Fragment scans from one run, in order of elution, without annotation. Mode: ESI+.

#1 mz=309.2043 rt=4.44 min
mz_values: [71.0495, 74.0577, 97.0650, 99.0443, 101.0601, 109.0653, 111.0445, 111.0808, 115.0756, 119.0863, 121.1017, 123.0805, 125.0965, 221.1154, 224.7761, 249.1125, 250.9171, 309.2033]
intensity_values: [60, 58, 70, 125, 92, 105, 52, 59, 61, 61, 59, 130, 52, 57, 59, 150, 63, 1000]

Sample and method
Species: Homo sapiens
MS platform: Q Exactive
Sample: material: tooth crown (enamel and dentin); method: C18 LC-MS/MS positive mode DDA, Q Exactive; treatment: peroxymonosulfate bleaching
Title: phase 3 300 human teeth samples
MassIVE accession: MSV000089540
